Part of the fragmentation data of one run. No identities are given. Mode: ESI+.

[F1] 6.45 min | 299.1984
LARGE [15-100%]	109.102 / 122.057 / 133.109 / 145.071 / 145.100 / 213.132 / 283.221 / 297.240
SMALL [0-15%]	107.047 / 147.087

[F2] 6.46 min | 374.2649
LARGE [15-100%]	307.133 / 316.147 / 374.266
SMALL [0-15%]	164.059 / 249.123 / 283.261 / 293.124 / 297.245 / 317.142 / 372.206

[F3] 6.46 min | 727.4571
LARGE [15-100%]	360.253 / 727.460
SMALL [0-15%]	184.121 / 212.197 / 235.192 / 361.249 / 378.223 / 390.234 / 392.278 / 572.284

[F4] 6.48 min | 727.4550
LARGE [15-100%]	360.249 / 727.459
SMALL [0-15%]	361.256 / 361.292 / 362.262 / 377.252 / 379.188 / 392.234 / 392.278 / 393.274

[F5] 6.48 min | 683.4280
LARGE [15-100%]	360.250 / 461.225 / 615.313 / 637.294 / 683.433
SMALL [0-15%]	221.041 / 361.256 / 479.230 / 597.305 / 616.329

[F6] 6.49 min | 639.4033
LARGE [15-100%]	360.251 / 361.255 / 362.266 / 639.406
SMALL [0-15%]	159.026 / 191.105 / 363.257 / 479.232 / 530.169 / 544.476

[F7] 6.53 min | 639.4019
LARGE [15-100%]	360.250 / 361.254 / 639.406
SMALL [0-15%]	301.141 / 362.259 / 363.214

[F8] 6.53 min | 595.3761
LARGE [15-100%]	224.163 / 360.255 / 595.379
SMALL [0-15%]	186.092 / 199.100 / 337.210 / 356.149 / 464.248 / 496.775 / 510.285

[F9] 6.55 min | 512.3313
LARGE [15-100%]	512.330
SMALL [0-15%]	177.096 / 203.083 / 281.192 / 296.162 / 333.696 / 419.739 / 484.297 / 494.317 / 500.290

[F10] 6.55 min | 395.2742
LARGE [15-100%]	216.125 / 395.276
SMALL [0-15%]	125.004 / 156.099 / 165.101 / 239.097 / 297.250 / 336.247 / 392.279 / 392.312

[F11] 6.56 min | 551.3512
LARGE [15-100%]	551.354
SMALL [0-15%]	109.097 / 171.062 / 179.179 / 183.109 / 209.046 / 376.246 / 465.248 / 477.234 / 549.402

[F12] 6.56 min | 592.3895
LARGE [15-100%]	151.146 / 177.123 / 252.195 / 301.141 / 314.171 / 360.251 / 453.784 / 469.241 / 573.380 / 590.427

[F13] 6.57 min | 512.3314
LARGE [15-100%]	512.332
SMALL [0-15%]	156.065 / 238.150 / 313.268 / 338.047 / 360.263 / 361.244 / 467.014 / 476.306 / 494.330

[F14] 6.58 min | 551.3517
LARGE [15-100%]	465.254 / 551.352
SMALL [0-15%]	279.069 / 301.156 / 305.158 / 316.138 / 422.855 / 434.244 / 447.239 / 493.253

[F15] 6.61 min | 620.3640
LARGE [15-100%]	224.166 / 248.129 / 360.255 / 362.199 / 616.394 / 617.319 / 617.391 / 618.394
SMALL [0-15%]	362.261 / 599.328

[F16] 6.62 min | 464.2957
LARGE [15-100%]	382.295 / 464.297
SMALL [0-15%]	125.095 / 156.100 / 171.099 / 358.237 / 383.301 / 404.276 / 418.256 / 428.271

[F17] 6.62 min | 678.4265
LARGE [15-100%]	246.105 / 360.252 / 678.427
SMALL [0-15%]	206.118 / 212.203 / 310.176 / 341.263 / 361.252 / 424.234 / 479.236

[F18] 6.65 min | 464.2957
LARGE [15-100%]	382.293 / 464.300
SMALL [0-15%]	72.036 / 112.135 / 193.085 / 231.017 / 283.134 / 404.274 / 428.270 / 434.244

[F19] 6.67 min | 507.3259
LARGE [15-100%]	507.328
SMALL [0-15%]	91.930 / 150.052 / 159.061 / 215.086 / 236.146 / 361.860 / 389.167 / 421.223 / 450.217

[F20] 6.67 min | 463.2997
LARGE [15-100%]	377.194 / 463.302
SMALL [0-15%]	137.912 / 183.072 / 219.094 / 242.974 / 358.258 / 364.279 / 382.293 / 429.294

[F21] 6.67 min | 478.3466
LARGE [15-100%]	478.348
SMALL [0-15%]	45.066 / 148.122 / 188.014 / 214.197 / 223.022 / 280.195 / 354.267 / 425.246 / 460.346

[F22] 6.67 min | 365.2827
LARGE [15-100%]	178.118 / 193.144 / 208.129 / 222.149 / 223.151 / 262.181 / 346.274 / 362.256 / 363.214 / 365.283

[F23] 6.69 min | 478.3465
LARGE [15-100%]	478.351
SMALL [0-15%]	138.095 / 151.154 / 195.182 / 258.218 / 291.838 / 354.278 / 363.214 / 451.332 / 460.337

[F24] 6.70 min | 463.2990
LARGE [15-100%]	463.302
SMALL [0-15%]	150.147 / 156.099 / 188.066 / 284.137 / 337.154 / 361.248 / 363.216 / 371.134 / 382.293

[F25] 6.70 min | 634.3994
LARGE [15-100%]	239.090 / 360.252 / 361.253 / 631.287 / 632.384 / 634.403
SMALL [0-15%]	224.165 / 297.241 / 364.283 / 366.191

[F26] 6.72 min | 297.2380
LARGE [15-100%]	279.233 / 297.241
SMALL [0-15%]	129.841 / 151.154 / 163.118 / 226.969 / 251.144 / 251.235 / 272.936 / 295.163

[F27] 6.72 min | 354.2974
LARGE [15-100%]	156.139 / 308.291 / 336.244 / 336.292 / 354.299
SMALL [0-15%]	163.152 / 238.216 / 291.128 / 316.376 / 333.674

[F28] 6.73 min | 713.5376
LARGE [15-100%]	360.250 / 361.253 / 374.263 / 375.256 / 376.281 / 377.286
SMALL [0-15%]	212.199 / 247.107 / 362.257 / 378.288

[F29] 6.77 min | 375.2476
LARGE [15-100%]	375.251
SMALL [0-15%]	131.051 / 167.074 / 238.110 / 246.988 / 268.224 / 277.068 / 291.110 / 291.154 / 299.900

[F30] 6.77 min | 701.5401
LARGE [15-100%]	234.145 / 360.250 / 361.254 / 364.280
SMALL [0-15%]	135.117 / 146.118 / 362.259 / 365.285 / 381.252 / 615.807

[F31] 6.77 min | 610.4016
LARGE [15-100%]	152.073 / 224.164 / 225.169 / 326.194 / 387.259 / 597.302
SMALL [0-15%]	100.114 / 267.101 / 327.202 / 437.260

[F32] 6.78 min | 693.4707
LARGE [15-100%]	212.202 / 354.275 / 360.250 / 693.472
SMALL [0-15%]	292.208 / 355.276 / 360.392 / 361.252 / 419.184 / 691.391

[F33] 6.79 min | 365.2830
LARGE [15-100%]	164.102 / 234.146 / 235.151 / 363.215
SMALL [0-15%]	108.040 / 193.147 / 295.163 / 346.272 / 347.278 / 365.287

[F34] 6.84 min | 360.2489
LARGE [15-100%]	360.251
SMALL [0-15%]	91.058 / 163.067 / 163.153 / 221.171 / 240.105 / 243.177 / 310.292 / 358.232 / 358.361

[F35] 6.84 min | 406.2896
LARGE [15-100%]	360.250 / 406.293
SMALL [0-15%]	131.142 / 178.084 / 222.155 / 346.662 / 361.046 / 363.221 / 369.120 / 378.239

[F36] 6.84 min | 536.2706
LARGE [15-100%]	440.280 / 441.276 / 500.302 / 536.274
SMALL [0-15%]	152.080 / 191.114 / 399.694 / 476.252 / 478.246 / 534.298

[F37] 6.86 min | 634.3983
LARGE [15-100%]	239.089 / 366.191 / 634.404
SMALL [0-15%]	224.167 / 225.167 / 239.119 / 246.142 / 360.252 / 361.253 / 493.293

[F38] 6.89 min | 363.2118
LARGE [15-100%]	234.145 / 360.248 / 361.254 / 363.214
SMALL [0-15%]	158.958 / 175.047 / 200.155 / 235.152 / 315.895 / 346.275

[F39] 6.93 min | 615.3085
LARGE [15-100%]	224.166 / 248.126 / 311.254 / 326.197 / 327.197 / 362.195 / 363.203 / 437.262 / 597.303 / 615.315

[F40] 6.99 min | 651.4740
LARGE [15-100%]	311.256 / 312.259 / 360.249 / 364.275 / 649.447
SMALL [0-15%]	111.117 / 213.129 / 234.180 / 355.406 / 362.250

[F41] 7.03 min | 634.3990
LARGE [15-100%]	224.166 / 239.089 / 240.091 / 366.188 / 634.401
SMALL [0-15%]	225.171 / 277.185 / 326.186 / 367.192 / 493.290

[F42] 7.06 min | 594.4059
LARGE [15-100%]	224.165 / 225.169 / 311.255
SMALL [0-15%]	121.066 / 163.153 / 227.150 / 311.290 / 418.248 / 470.177 / 591.333

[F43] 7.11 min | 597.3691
LARGE [15-100%]	224.164 / 311.255 / 312.259
SMALL [0-15%]	156.137 / 225.168 / 257.163 / 313.265 / 347.184 / 360.261 / 405.395

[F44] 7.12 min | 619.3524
LARGE [15-100%]	224.165 / 248.125 / 362.194 / 365.159 / 366.161 / 616.393 / 617.398 / 619.357
SMALL [0-15%]	239.091 / 363.204

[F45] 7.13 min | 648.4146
LARGE [15-100%]	248.126 / 311.254 / 312.266 / 360.251 / 362.190 / 394.223 / 648.417
SMALL [0-15%]	380.206 / 408.234 / 521.320

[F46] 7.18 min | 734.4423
LARGE [15-100%]	311.255 / 312.255 / 340.144 / 341.146 / 445.212
SMALL [0-15%]	221.150 / 335.206 / 347.210 / 446.219 / 734.444

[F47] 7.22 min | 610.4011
LARGE [15-100%]	224.165 / 225.173 / 326.197
SMALL [0-15%]	114.057 / 152.069 / 285.332 / 311.252 / 324.241 / 364.298 / 423.307

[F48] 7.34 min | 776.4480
LARGE [15-100%]	207.098 / 330.243 / 365.191 / 374.229 / 434.251 / 435.250 / 774.439
SMALL [0-15%]	352.250 / 356.213 / 729.444

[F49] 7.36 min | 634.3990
LARGE [15-100%]	224.163 / 239.088 / 366.188 / 632.389 / 634.402
SMALL [0-15%]	240.091 / 348.283 / 370.279 / 378.195 / 509.289

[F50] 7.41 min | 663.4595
LARGE [15-100%]	311.254 / 376.243 / 376.318 / 377.321 / 663.464
SMALL [0-15%]	253.750 / 309.174 / 336.159 / 360.240 / 583.707

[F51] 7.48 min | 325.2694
LARGE [15-100%]	325.273
SMALL [0-15%]	106.016 / 115.157 / 209.127 / 211.201 / 212.201 / 244.726 / 282.920 / 298.193 / 307.183

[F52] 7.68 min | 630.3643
LARGE [15-100%]	168.100 / 224.165 / 239.087 / 262.176 / 392.309 / 393.320 / 630.372
SMALL [0-15%]	237.076 / 263.185 / 366.205

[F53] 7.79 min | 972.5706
LARGE [15-100%]	632.386 / 633.390 / 634.392 / 972.579
SMALL [0-15%]	135.015 / 377.205 / 526.262 / 618.368 / 618.566 / 619.341

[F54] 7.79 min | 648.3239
LARGE [15-100%]	488.251 / 490.248 / 648.327
SMALL [0-15%]	246.153 / 357.115 / 392.318 / 406.233 / 438.259 / 452.268 / 453.282

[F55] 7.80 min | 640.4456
LARGE [15-100%]	224.166 / 225.172
SMALL [0-15%]	100.112 / 152.076 / 167.107 / 226.173 / 335.046 / 392.314 / 414.293 / 496.380

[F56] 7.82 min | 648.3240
LARGE [15-100%]	488.256 / 490.253 / 648.326
SMALL [0-15%]	241.076 / 406.237 / 437.244 / 438.250 / 453.273 / 489.249 / 491.255

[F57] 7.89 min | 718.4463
LARGE [15-100%]	234.181 / 376.247 / 718.444
SMALL [0-15%]	227.133 / 321.223 / 376.196 / 377.252 / 379.244 / 664.356 / 708.377

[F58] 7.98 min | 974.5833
LARGE [15-100%]	632.388 / 633.391 / 972.577 / 974.590
SMALL [0-15%]	246.105 / 264.123 / 378.179 / 409.269 / 519.358 / 634.392

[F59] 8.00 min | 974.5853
LARGE [15-100%]	632.386 / 633.391 / 974.591
SMALL [0-15%]	224.168 / 246.108 / 409.265 / 487.275 / 634.391 / 635.416 / 972.583

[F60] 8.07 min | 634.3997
LARGE [15-100%]	239.090 / 366.190 / 493.284 / 632.383 / 634.405
SMALL [0-15%]	224.168 / 226.949 / 234.095 / 391.264 / 430.938

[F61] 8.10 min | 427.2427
LARGE [15-100%]	427.246
SMALL [0-15%]	220.936 / 226.953 / 283.131 / 288.922 / 306.159 / 325.271 / 326.279 / 332.665 / 387.240

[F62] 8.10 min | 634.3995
LARGE [15-100%]	224.164 / 239.089 / 277.191 / 364.177 / 366.186 / 376.256 / 632.378 / 634.405
SMALL [0-15%]	142.124 / 241.096

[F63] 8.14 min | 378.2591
LARGE [15-100%]	376.249 / 378.263
SMALL [0-15%]	131.087 / 147.121 / 214.912 / 234.180 / 350.769 / 363.190 / 375.241 / 376.313

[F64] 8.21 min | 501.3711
LARGE [15-100%]	159.971 / 226.951 / 241.121 / 294.945 / 324.676 / 363.183 / 412.914 / 417.850 / 475.120 / 480.232

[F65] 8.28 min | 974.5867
LARGE [15-100%]	632.390 / 633.389 / 634.397 / 974.593
SMALL [0-15%]	155.060 / 226.963 / 246.116 / 246.145 / 264.118 / 505.284

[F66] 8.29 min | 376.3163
LARGE [15-100%]	376.320
SMALL [0-15%]	99.016 / 134.923 / 183.042 / 326.961 / 335.200 / 337.258 / 365.188 / 374.306 / 374.351

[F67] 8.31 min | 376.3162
LARGE [15-100%]	376.318
SMALL [0-15%]	223.130 / 234.185 / 238.117 / 311.264 / 312.118 / 341.688 / 350.173 / 374.232 / 374.275

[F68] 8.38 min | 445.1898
LARGE [15-100%]	445.191
SMALL [0-15%]	91.056 / 100.116 / 127.085 / 226.959 / 250.016 / 297.176 / 342.188 / 427.251 / 443.329

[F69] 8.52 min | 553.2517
LARGE [15-100%]	553.255
SMALL [0-15%]	170.157 / 212.203 / 299.197 / 339.165 / 347.136 / 362.177 / 374.123 / 420.177 / 551.357

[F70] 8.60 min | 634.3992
LARGE [15-100%]	224.164 / 239.091 / 366.185 / 493.297 / 634.405
SMALL [0-15%]	240.095 / 252.120 / 367.190 / 369.272 / 632.384

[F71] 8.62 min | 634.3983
LARGE [15-100%]	239.089 / 366.184 / 493.284 / 634.402
SMALL [0-15%]	224.160 / 226.952 / 277.185 / 362.918 / 430.911 / 632.384

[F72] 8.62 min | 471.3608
LARGE [15-100%]	471.367
SMALL [0-15%]	200.958 / 248.749 / 250.160 / 251.166 / 322.319 / 327.215 / 434.157 / 437.311 / 468.530

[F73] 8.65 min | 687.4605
LARGE [15-100%]	355.226 / 356.228
SMALL [0-15%]	152.935 / 314.989 / 349.263 / 357.232 / 376.251 / 639.465 / 640.443 / 685.415

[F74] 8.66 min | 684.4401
LARGE [15-100%]	353.258 / 355.225 / 356.229 / 376.244 / 684.432
SMALL [0-15%]	205.081 / 232.119 / 321.251 / 355.272 / 360.217

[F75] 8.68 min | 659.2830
LARGE [15-100%]	339.286 / 340.290 / 659.281
SMALL [0-15%]	143.074 / 181.049 / 181.094 / 208.137 / 272.038 / 357.671 / 440.249

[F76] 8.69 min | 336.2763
LARGE [15-100%]	336.278
SMALL [0-15%]	111.123 / 147.121 / 149.027 / 152.883 / 205.150 / 249.163 / 281.218 / 304.241 / 317.206

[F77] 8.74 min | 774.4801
LARGE [15-100%]	158.966 / 632.387 / 633.394 / 634.391 / 774.486
SMALL [0-15%]	204.239 / 246.109 / 282.163 / 378.193 / 381.314

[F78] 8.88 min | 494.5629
LARGE [15-100%]	226.953 / 288.923 / 494.566
SMALL [0-15%]	202.103 / 308.108 / 316.224 / 356.908 / 402.204 / 402.268 / 408.757

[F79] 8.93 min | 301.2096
LARGE [15-100%]	240.242 / 258.251 / 301.211
SMALL [0-15%]	139.110 / 230.902 / 239.235 / 257.247 / 259.254 / 275.257 / 276.261

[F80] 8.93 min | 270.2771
LARGE [15-100%]	270.280
SMALL [0-15%]	142.100 / 158.965 / 203.236 / 221.852 / 231.217 / 247.746

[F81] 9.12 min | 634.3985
LARGE [15-100%]	158.964 / 226.950 / 239.088 / 353.304 / 362.924 / 366.187 / 430.914 / 493.280 / 634.402
SMALL [0-15%]	224.155

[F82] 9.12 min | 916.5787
LARGE [15-100%]	632.386 / 633.390 / 916.580
SMALL [0-15%]	165.096 / 226.954 / 250.113 / 378.184 / 487.262 / 505.277 / 634.383

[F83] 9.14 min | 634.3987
LARGE [15-100%]	224.166 / 226.951 / 239.089 / 362.925 / 366.185 / 632.386 / 634.407
SMALL [0-15%]	353.299 / 430.912 / 493.284

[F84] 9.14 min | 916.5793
LARGE [15-100%]	226.952 / 378.198 / 614.363 / 632.388 / 633.388 / 914.568 / 916.588
SMALL [0-15%]	242.172 / 438.823 / 505.291

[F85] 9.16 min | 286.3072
LARGE [15-100%]	284.294
SMALL [0-15%]	97.994 / 126.059 / 143.150 / 144.109 / 201.190 / 219.175 / 220.935 / 226.858 / 267.218

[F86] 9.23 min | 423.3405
LARGE [15-100%]	288.924 / 423.343
SMALL [0-15%]	151.055 / 220.934 / 284.122 / 312.261 / 331.222 / 336.413 / 341.214 / 351.010

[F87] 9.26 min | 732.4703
LARGE [15-100%]	226.955 / 264.116 / 433.268 / 560.367 / 590.342 / 632.379 / 633.398 / 634.404 / 730.495 / 732.474

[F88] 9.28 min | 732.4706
LARGE [15-100%]	433.267 / 632.393 / 732.478
SMALL [0-15%]	264.125 / 364.230 / 420.297 / 576.370 / 577.347 / 633.391 / 635.414

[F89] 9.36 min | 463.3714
LARGE [15-100%]	174.910 / 189.096 / 214.258 / 298.805 / 354.240 / 376.826 / 405.957 / 414.114 / 414.511 / 463.378

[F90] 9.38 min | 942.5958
LARGE [15-100%]	632.387 / 633.386 / 634.390 / 942.604
SMALL [0-15%]	224.129 / 226.951 / 246.114 / 377.195 / 504.300 / 505.273

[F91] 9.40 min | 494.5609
LARGE [15-100%]	494.566
SMALL [0-15%]	193.050 / 226.951 / 270.319 / 272.985 / 288.921 / 385.231 / 407.270 / 424.896 / 455.326

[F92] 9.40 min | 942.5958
LARGE [15-100%]	632.389 / 633.390 / 942.598
SMALL [0-15%]	168.099 / 224.164 / 360.177 / 377.211 / 378.197 / 492.287 / 634.398

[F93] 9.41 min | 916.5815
LARGE [15-100%]	632.388 / 633.392 / 634.391 / 916.586
SMALL [0-15%]	225.172 / 288.918 / 430.942 / 554.386 / 651.620 / 817.489

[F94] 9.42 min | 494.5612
LARGE [15-100%]	494.564
SMALL [0-15%]	158.968 / 211.036 / 226.950 / 261.197 / 268.289 / 270.322 / 288.921 / 362.937 / 373.222

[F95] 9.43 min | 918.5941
LARGE [15-100%]	224.166 / 632.387 / 633.392 / 918.601
SMALL [0-15%]	225.171 / 378.193 / 409.283 / 504.309 / 505.282 / 816.498

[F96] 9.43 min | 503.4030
LARGE [15-100%]	503.410
SMALL [0-15%]	105.036 / 220.934 / 227.953 / 302.179 / 307.179 / 389.846 / 487.291 / 501.371 / 501.537

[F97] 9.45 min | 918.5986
LARGE [15-100%]	632.387 / 633.391 / 918.605
SMALL [0-15%]	225.163 / 226.951 / 288.932 / 391.252 / 432.181 / 610.421 / 916.590

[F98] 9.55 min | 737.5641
LARGE [15-100%]	226.952 / 737.567
SMALL [0-15%]	264.125 / 311.268 / 336.256 / 420.303 / 433.253 / 536.352 / 632.404 / 734.492

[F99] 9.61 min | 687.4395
LARGE [15-100%]	489.283 / 490.289 / 687.445
SMALL [0-15%]	226.948 / 291.121 / 292.125 / 347.244 / 376.243 / 491.295 / 685.442

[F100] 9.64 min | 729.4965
LARGE [15-100%]	376.242 / 727.431 / 729.501
SMALL [0-15%]	252.881 / 434.250 / 455.222 / 490.001 / 518.322 / 535.351 / 632.392

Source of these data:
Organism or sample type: Cyanobacteria
Mass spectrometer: maXis
Preparation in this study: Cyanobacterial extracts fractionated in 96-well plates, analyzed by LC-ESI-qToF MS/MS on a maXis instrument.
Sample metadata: method: LC-ESI-qToF MS/MS, maXis
Title: Cyanobacteria
